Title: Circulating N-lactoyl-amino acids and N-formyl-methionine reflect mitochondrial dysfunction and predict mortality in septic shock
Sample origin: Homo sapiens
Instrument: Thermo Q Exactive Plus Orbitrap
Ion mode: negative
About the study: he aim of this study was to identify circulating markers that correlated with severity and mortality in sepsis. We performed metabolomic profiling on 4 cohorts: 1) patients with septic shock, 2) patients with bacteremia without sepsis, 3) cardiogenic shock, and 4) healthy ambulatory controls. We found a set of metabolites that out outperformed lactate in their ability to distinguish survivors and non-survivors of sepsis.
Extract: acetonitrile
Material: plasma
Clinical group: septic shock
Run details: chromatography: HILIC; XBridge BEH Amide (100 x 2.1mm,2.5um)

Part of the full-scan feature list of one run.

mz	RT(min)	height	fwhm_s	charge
91.030	3.13	2.2e5	27	-
238.007	3.13	2.0e5	5	-
93.010	3.13	1.9e5	158	-
124.002	3.13	1.5e5	31	-
613.175	3.13	1.1e5	12	-
135.012	3.13	7.9e4	8	-
106.041	3.13	7.5e4	43	-
102.038	3.13	7.1e4	12	-
127.001	3.13	7.0e4	14	-
502.981	3.13	5.7e4	8	-
427.114	3.15	3.7e5	6	1
425.004	3.15	2.3e5	20	1
186.056	3.15	7.1e4	8	-
137.061	3.15	4.8e4	12	-
178.088	3.15	4.7e4	8	-
406.992	3.17	3.0e5	17	1
353.037	3.17	1.5e5	14	-
174.978	3.17	1.1e5	5	-
575.161	3.17	5.3e4	12	-
113.055	3.19	7.9e5	4	-
435.089	3.19	4.3e5	5	-
144.045	3.19	4.1e5	29	-
390.037	3.19	2.6e5	13	-
443.109	3.19	2.3e5	10	-
422.121	3.19	1.6e5	7	-
613.225	3.19	1.6e5	8	-
239.010	3.19	1.2e5	7	-
278.989	3.19	1.0e5	5	-
136.040	3.19	6.6e4	5	-
123.902	3.19	5.2e4	7	-
129.023	3.21	5.0e5	10	1
129.014	3.21	4.9e5	6	-
176.038	3.21	3.7e5	6	-
291.053	3.21	2.6e5	7	-
98.967	3.21	2.1e5	7	-
92.026	3.21	2.1e5	13	-
136.028	3.21	1.4e5	12	-
441.094	3.21	1.3e5	10	-
373.064	3.21	1.2e5	5	-
361.023	3.21	1.1e5	12	-
